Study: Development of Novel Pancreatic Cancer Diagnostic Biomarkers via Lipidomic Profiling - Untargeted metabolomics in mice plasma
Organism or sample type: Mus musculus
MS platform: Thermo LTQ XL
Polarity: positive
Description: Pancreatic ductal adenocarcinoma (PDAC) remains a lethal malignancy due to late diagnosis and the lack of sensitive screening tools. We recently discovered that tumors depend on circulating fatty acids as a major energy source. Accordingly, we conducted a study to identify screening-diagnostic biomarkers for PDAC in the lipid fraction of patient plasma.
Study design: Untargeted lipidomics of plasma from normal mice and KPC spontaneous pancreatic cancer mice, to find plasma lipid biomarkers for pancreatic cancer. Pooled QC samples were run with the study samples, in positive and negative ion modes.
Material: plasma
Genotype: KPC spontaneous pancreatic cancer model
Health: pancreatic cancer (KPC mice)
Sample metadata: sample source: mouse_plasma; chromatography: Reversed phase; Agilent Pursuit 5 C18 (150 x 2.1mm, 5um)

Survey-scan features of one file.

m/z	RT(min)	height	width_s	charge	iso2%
280.161	0.14	3.2e5	11	-	-
280.161	0.49	3.0e5	6	-	-
205.085	0.64	4.6e5	54	-	-
152.946	0.64	3.6e5	7	-	-
280.161	0.69	3.3e5	21	-	-
152.946	0.75	2.7e5	4	-	-
195.035	1.01	4.6e5	3	-	-
203.052	1.09	1.6e7	12	-	-
225.034	1.17	9.5e5	5	-	-
219.026	1.17	2.1e6	12	-	-
140.067	1.20	3.1e6	10	-	-
261.129	1.21	1.8e7	12	1	-
217.103	1.21	5.9e6	12	-	-
301.140	1.21	4.3e6	15	-	-
226.950	1.21	2.8e6	10	-	-
158.963	1.21	2.7e6	11	-	-
83.046	1.21	2.2e6	12	-	-
281.171	1.21	2.1e6	15	-	-
118.086	1.21	1.9e6	17	-	-
90.976	1.21	1.8e6	11	-	-
277.104	1.22	1.9e6	10	-	-
270.976	1.24	1.5e6	5	-	-
115.036	1.24	1.4e6	7	-	-
135.002	1.24	3.6e6	9	-	-
157.083	1.27	1.5e6	17	-	-
132.101	1.31	4.9e6	15	-	-
166.085	1.31	1.4e6	7	-	-
333.187	1.31	1.4e6	3	-	-
289.161	1.31	1.4e6	4	-	-
245.135	1.31	1.2e6	3	-	-
179.063	1.32	8.3e5	4	-	-
273.066	1.33	1.6e6	4	-	-
347.203	1.33	9.2e5	2	-	-
303.176	1.33	9.0e5	2	-	-
251.084	1.36	1.2e6	5	-	-
455.299	1.41	9.4e5	5	-	-
149.022	1.41	6.4e5	6	-	-
275.081	1.44	1.0e6	4	-	-
229.140	1.45	1.8e6	7	-	-
253.099	1.47	1.8e6	8	-	-
207.158	1.48	2.3e6	6	-	-
359.202	1.50	1.5e6	11	-	-
391.228	1.51	1.2e6	5	-	-
267.115	1.56	4.2e6	8	-	-
301.099	1.56	2.1e6	8	-	-
289.097	1.56	1.8e6	8	-	-
323.081	1.56	9.0e5	3	-	-
135.101	1.58	8.8e5	15	-	-
421.315	1.59	9.2e5	25	-	-
168.047	1.61	9.5e6	9	-	-
405.244	1.62	2.7e6	6	-	-
373.218	1.62	1.8e6	6	-	-
135.101	1.66	9.7e5	79	-	-
376.257	1.68	7.0e7	14	1	-
751.509	1.71	2.1e6	9	1	-
378.264	1.72	1.9e6	13	-	-
436.316	1.72	6.7e5	2	-	-
61.064	1.75	6.9e6	168	-	-
79.075	1.75	2.3e6	113	-	-
393.284	1.75	2.3e7	14	1	-
121.122	1.75	1.9e7	116	1	-
103.111	1.75	9.9e6	159	-	-
398.239	1.75	9.6e6	18	1	-
419.259	1.80	2.4e6	8	-	-
373.218	1.80	1.2e6	8	-	-
449.346	1.86	7.7e5	10	-	-
357.222	1.90	6.8e5	5	-	-
403.264	1.90	6.7e5	4	-	-
387.233	2.01	1.3e6	9	-	-
433.275	2.02	2.2e6	10	-	-
401.248	2.05	7.1e5	7	-	-
392.253	2.16	1.6e6	8	-	-
414.234	2.16	9.4e5	8	-	-
260.236	2.23	2.7e6	8	-	-
239.160	2.23	1.3e6	10	-	-
145.016	2.28	1.3e6	82	-	-
199.168	2.28	6.7e5	24	-	-
401.249	2.28	1.1e6	9	-	-
433.275	2.28	7.2e5	7	-	-
447.290	2.30	2.0e6	9	-	-
205.074	2.39	1.2e6	64	-	-
325.197	2.44	4.9e5	7	-	-
104.114	2.51	7.3e5	58	-	-
157.083	2.51	6.5e5	47	-	-
280.161	2.51	4.9e5	7	-	-
461.306	2.60	1.3e6	6	-	-
415.264	2.60	6.5e5	4	-	-
277.178	2.61	6.1e5	5	-	-
274.273	2.63	9.6e5	10	-	-
235.168	2.64	5.8e5	4	-	-
239.199	2.73	6.2e5	5	-	-
288.288	2.81	6.2e6	13	1	-
259.189	2.90	1.0e7	10	1	-
281.171	2.90	7.1e6	10	1	-
260.236	2.90	2.6e6	6	-	-
185.116	2.90	7.4e5	6	-	-
279.158	2.93	6.2e6	24	1	-
205.084	2.93	1.7e6	12	-	-
301.140	2.96	9.3e6	11	1	-
149.023	2.96	5.3e6	9	-	-
135.101	3.03	7.6e5	5	-	-
393.309	3.07	4.0e7	6	1	3
415.291	3.07	4.6e6	7	1	-
291.286	3.10	1.6e6	10	-	-
290.283	3.12	7.7e6	10	-	-
352.305	3.15	4.6e6	6	-	-
349.233	3.16	2.1e6	6	-	-
344.278	3.16	1.6e6	6	-	-
310.206	3.25	1.0e7	8	-	-
199.168	3.26	4.3e7	8	1	-
287.220	3.26	2.4e7	9	1	-
325.176	3.26	3.7e6	8	-	-
111.116	3.28	2.0e7	7	1	-
69.069	3.28	3.0e6	6	-	-
309.202	3.29	5.6e7	9	-	-
304.247	3.29	2.3e7	9	1	-
329.257	3.38	1.0e6	2	-	-
302.143	3.43	8.4e5	11	-	-
280.161	3.43	7.8e5	13	-	-
79.075	3.44	1.8e6	47	-	-
122.125	3.44	9.7e5	33	-	-
542.321	3.50	7.1e5	3	-	-
590.486	3.51	9.2e5	4	-	-
518.321	3.55	1.1e6	5	-	-
351.321	3.56	9.1e5	5	-	-
516.304	3.60	7.4e5	2	-	-
494.321	3.61	3.3e6	4	1	-
569.341	3.62	8.6e5	3	-	-
522.344	3.67	7.2e5	3	-	-
228.231	3.68	2.0e6	5	-	-
568.337	3.72	3.9e6	4	1	-
316.320	3.73	2.4e6	10	-	-
566.319	3.73	8.2e5	2	-	-
544.337	3.74	7.0e6	4	1	-
520.337	3.78	2.6e7	6	1	5
200.200	3.78	2.1e6	7	-	-
542.318	3.79	2.7e6	8	1	-
288.267	3.82	6.5e5	2	-	-
214.252	3.86	1.9e6	9	-	-
518.319	3.86	1.0e6	3	-	-
281.171	3.90	9.1e5	6	-	-
255.242	3.91	9.3e6	4	1	-
301.139	3.91	1.8e6	8	-	-
546.353	3.94	2.3e6	3	-	-
522.352	3.94	4.8e6	4	1	-
496.337	3.98	4.0e7	6	1	4
518.320	4.02	3.8e6	7	-	-
337.272	4.03	7.3e6	4	1	-
355.283	4.03	6.7e6	4	1	-
377.265	4.03	5.4e6	4	1	-
231.250	4.05	1.3e6	7	-	-
242.246	4.05	1.3e6	3	-	-
522.352	4.08	1.9e7	6	1	-
318.314	4.09	2.6e6	10	-	-
544.335	4.09	2.1e6	6	-	-
372.309	4.11	2.1e6	8	-	-
269.257	4.15	3.3e6	4	-	-
316.320	4.15	2.3e6	10	-	-
256.262	4.18	1.6e7	4	1	-
313.272	4.21	2.5e6	3	-	-
283.262	4.23	1.9e6	11	-	-
510.353	4.24	1.9e6	3	-	-
353.265	4.24	1.6e6	2	-	-
230.247	4.24	9.3e6	21	-	-
325.309	4.24	5.5e6	14	-	-
279.158	4.25	2.8e6	17	-	-
282.278	4.28	6.3e6	5	-	-
301.140	4.28	2.3e6	19	-	-
228.231	4.28	3.4e7	5	1	-
365.301	4.28	3.6e6	13	-	-
270.278	4.28	2.6e6	5	-	-
379.280	4.30	9.0e6	4	1	-
339.288	4.31	7.2e6	5	-	-
357.298	4.31	4.1e6	5	-	-
353.264	4.31	2.4e6	4	-	-
283.273	4.37	5.6e7	4	1	-
240.267	4.37	3.1e6	3	-	-
337.281	4.38	1.7e7	3	1	-
546.350	4.41	6.1e6	5	1	-
524.368	4.43	2.4e7	6	1	5
298.309	4.48	6.0e6	4	1	-
79.075	4.49	1.2e6	6	-	-
270.278	4.55	1.8e7	4	1	-
242.247	4.55	7.0e6	5	-	-
228.195	4.55	5.5e6	5	-	-
297.289	4.61	3.8e6	5	-	-
371.100	4.62	7.6e6	6	-	-
546.350	4.63	2.8e6	3	-	-
413.264	4.64	1.8e7	6	1	-
306.275	4.64	4.8e6	3	-	-
284.293	4.65	1.3e7	5	1	-
149.023	4.67	4.9e6	14	-	-
391.283	4.68	2.8e7	8	1	-
279.158	4.68	4.0e6	19	-	-
473.315	4.69	7.9e6	4	1	-
332.291	4.70	1.9e6	2	-	-
371.314	4.71	1.0e7	8	1	-
310.309	4.71	9.7e6	5	1	-
393.296	4.71	4.2e6	10	-	-
312.325	4.74	5.0e6	4	-	-
298.309	4.76	2.8e6	4	-	-
256.262	4.77	7.8e7	6	1	-
336.325	4.82	2.0e6	5	-	-
365.312	4.84	8.8e6	5	1	-
381.286	4.84	1.9e6	4	-	-
377.297	4.84	1.5e6	3	-	-
311.304	4.85	6.1e7	5	1	2
268.299	4.85	3.3e6	5	-	-
621.602	4.85	1.6e6	3	-	-
301.140	4.90	1.6e6	14	-	-
244.262	4.90	1.1e6	5	-	-
419.306	4.92	1.2e6	3	-	-
281.171	4.92	8.3e5	4	-	-
326.340	4.95	1.2e7	5	1	-
445.118	4.99	1.8e6	5	-	-
462.144	4.99	1.7e6	3	-	-
280.262	4.99	1.5e6	3	-	-
282.278	4.99	1.3e6	13	-	-
298.309	5.03	2.4e7	5	1	-
270.278	5.03	8.2e6	6	1	-
320.291	5.03	1.4e6	3	-	-
312.325	5.06	2.4e6	6	-	-
352.356	5.06	1.0e6	2	-	-
340.356	5.06	1.0e6	2	-	-
407.384	5.07	9.1e6	12	-	-
179.063	5.07	2.6e6	46	-	-
505.343	5.09	1.1e6	3	-	-
408.387	5.10	2.0e6	11	-	-
435.358	5.16	4.5e7	6	1	4
323.233	5.16	4.4e6	6	-	-
98.984	5.16	2.9e6	7	-	-
675.674	5.16	2.4e6	5	-	-
338.340	5.17	6.5e7	7	1	3
360.322	5.17	1.6e7	7	1	-
457.340	5.17	7.2e6	5	1	-
211.108	5.17	1.7e6	4	-	-
340.355	5.25	1.1e7	5	1	-
366.321	5.25	2.9e6	5	-	-
149.023	5.28	1.8e6	13	-	-
524.369	5.28	1.5e6	5	-	-
284.293	5.29	8.6e7	6	1	-
391.282	5.29	2.2e6	9	-	-
421.323	5.30	5.0e6	4	-	-
279.158	5.30	2.3e6	12	-	-
405.328	5.31	2.4e6	3	-	-
259.189	5.31	1.8e6	17	-	-
298.309	5.33	3.0e6	7	-	-
301.140	5.33	1.6e6	17	-	-
419.343	5.36	1.5e6	3	-	-
340.319	5.36	1.1e6	2	-	-
536.164	5.36	1.1e6	3	-	-
104.106	5.47	9.7e5	7	-	-
242.283	5.48	7.0e6	12	1	-
425.360	5.53	5.0e7	17	1	4
308.293	5.54	2.6e6	5	-	-
313.236	5.55	1.8e6	16	-	-
341.267	5.55	1.1e6	4	-	-
463.316	5.59	4.0e6	16	-	-
447.342	5.60	1.6e7	20	1	-
281.210	5.60	3.9e6	17	-	-
682.631	5.63	2.3e6	17	-	-
396.418	5.63	1.0e6	3	-	-
340.356	5.67	1.8e6	4	-	-
366.371	5.69	1.7e6	4	-	-
155.069	5.71	1.3e6	3	-	-
258.278	5.75	4.4e7	41	-	-
281.178	5.78	1.0e6	2	-	-
149.022	5.79	1.2e6	31	-	-
322.309	5.80	9.2e5	3	-	-
442.352	5.83	7.1e6	6	1	-
259.281	5.85	8.1e6	40	-	-
312.324	5.85	1.9e6	5	-	-
209.051	5.86	5.8e5	26	-	-
157.083	5.88	6.3e5	21	-	-
301.140	5.89	2.4e6	29	-	-
281.171	5.89	1.2e6	20	-	-
701.556	5.90	8.1e5	5	-	-
256.262	5.92	7.1e5	20	-	-
536.428	5.92	6.0e5	7	-	-
135.101	5.93	5.0e5	22	-	-
391.282	5.94	8.7e5	24	-	-
260.285	5.95	5.4e5	12	-	-
195.035	5.95	5.1e5	20	-	-
279.158	5.98	1.6e6	36	-	-
368.350	6.09	9.3e5	12	-	-
757.553	6.12	4.9e5	4	-	-
806.566	6.16	5.6e5	5	-	-
780.550	6.18	5.0e5	3	-	-
424.449	6.19	1.0e6	5	-	-
782.566	6.29	2.8e6	6	1	-
685.432	6.29	9.9e5	6	-	-
663.450	6.30	7.3e6	5	1	9
756.550	6.30	1.1e6	6	-	-
703.571	6.33	3.7e6	4	1	-
379.352	6.34	1.0e7	9	1	-
806.565	6.38	2.4e6	7	1	13
135.101	6.42	2.4e5	11	-	-
279.157	6.42	2.3e5	8	-	-
179.063	6.45	3.0e5	10	-	-
256.262	6.45	2.6e5	20	-	-
195.035	6.45	2.1e5	3	-	-
122.125	6.47	2.5e5	10	-	-
782.566	6.49	1.9e6	6	1	13
115.274	6.52	3.1e5	4	-	-
145.897	6.52	2.7e5	5	-	-
808.581	6.55	2.8e5	3	-	-
760.571	6.61	3.8e5	13	-	-
115.276	6.66	3.0e5	3	-	-
433.322	6.78	2.6e5	6	-	-
780.547	6.78	2.1e5	15	-	-
185.092	6.80	2.4e5	3	-	-
195.035	6.80	2.4e5	3	-	-
281.170	6.83	2.7e5	6	-	-
209.050	6.84	3.1e5	11	-	-
179.063	6.84	3.1e5	12	-	-
145.909	6.85	3.3e5	5	-	-
115.286	6.87	3.5e5	6	-	-
452.480	6.87	1.1e6	11	1	-
259.189	6.89	4.4e5	13	-	-
369.349	6.93	1.3e7	9	1	4
758.565	6.93	3.6e6	9	1	11
784.581	6.93	2.2e6	8	1	-
782.566	6.93	7.2e5	7	-	-
810.597	6.93	6.7e5	5	-	-
145.886	6.96	5.8e5	11	-	-
149.022	7.00	5.5e5	9	-	-
391.282	7.00	4.7e5	6	-	-
301.139	7.01	7.7e5	14	-	-
768.586	7.01	6.9e5	5	-	-
279.157	7.01	6.0e5	13	-	-
772.580	7.01	5.8e5	4	-	-
272.293	7.03	1.0e6	23	-	-
104.106	7.05	4.4e5	4	-	-
834.596	7.08	6.5e5	5	1	-
734.565	7.10	3.9e5	5	-	-
760.582	7.15	2.4e6	7	1	11
104.106	7.18	1.8e5	5	-	-
810.596	7.25	1.4e6	7	1	-
143.045	7.25	2.7e5	9	-	-
383.365	7.27	2.1e5	4	-	-
149.022	7.28	1.6e5	5	-	-
145.901	7.30	2.2e5	3	-	-
185.092	7.33	3.0e5	10	-	-
115.279	7.33	2.0e5	4	-	-
786.596	7.41	2.2e6	21	1	-
145.887	7.41	1.6e5	3	-	-
115.266	7.43	2.2e5	3	-	-
115.271	7.45	1.9e5	3	-	-
788.603	7.48	2.7e5	17	-	-
421.399	7.51	4.4e5	10	-	-
808.579	7.52	2.5e5	17	-	-
115.277	7.53	2.3e5	3	-	-
259.203	7.58	4.6e5	8	-	-
259.199	7.61	5.6e5	5	-	-
157.082	7.61	2.4e5	5	-	-
259.203	7.65	5.3e5	2	-	-
79.075	7.68	6.4e5	37	-	-
812.612	7.68	5.3e5	11	-	-
480.511	7.71	3.4e6	14	1	-
284.293	7.83	3.8e5	27	-	-
259.269	7.85	6.8e5	6	-	-
104.106	7.86	5.6e5	27	-	-
195.035	7.90	3.6e5	24	-	-
135.101	7.91	3.9e5	28	-	-
185.092	7.93	6.7e5	25	-	-
143.045	7.93	4.9e5	21	-	-
270.314	7.95	7.3e6	14	1	-
259.203	7.95	8.5e5	12	-	-
391.282	7.95	4.1e5	15	-	-
259.281	7.96	5.8e5	12	-	-
157.082	8.00	4.3e5	6	-	-
494.527	8.01	8.2e5	11	-	-
135.101	8.06	3.4e5	2	-	-
788.613	8.09	9.3e5	14	-	-
789.616	8.11	5.3e5	7	-	-
259.281	8.25	9.3e5	6	-	-
79.075	8.28	4.9e5	15	-	-
230.247	8.31	4.5e5	4	-	-
461.354	8.32	6.5e5	14	-	-
259.189	8.35	8.9e5	15	-	-
286.309	8.37	3.3e7	72	1	-
104.106	8.39	6.8e5	26	-	-
288.315	8.44	5.8e5	34	-	-
79.075	8.44	4.3e5	5	-	-
302.143	8.56	4.5e5	7	-	-
647.456	8.64	1.4e6	11	1	-
104.106	8.67	8.1e5	9	-	-
259.204	8.72	1.2e6	29	-	-
508.542	8.73	5.9e6	12	1	-
482.951	8.80	5.8e5	11	-	-
309.202	8.82	5.7e5	3	-	-
259.281	8.84	1.1e6	38	-	-
482.951	8.91	6.8e5	5	-	-
391.282	8.92	6.8e5	47	-	-
463.446	8.99	2.0e7	10	1	3
259.265	9.01	1.0e6	3	-	-
259.189	9.04	9.4e5	3	-	-
104.106	9.08	8.0e5	3	-	-
522.558	9.12	5.6e5	8	-	-
813.682	9.19	8.2e5	10	-	-
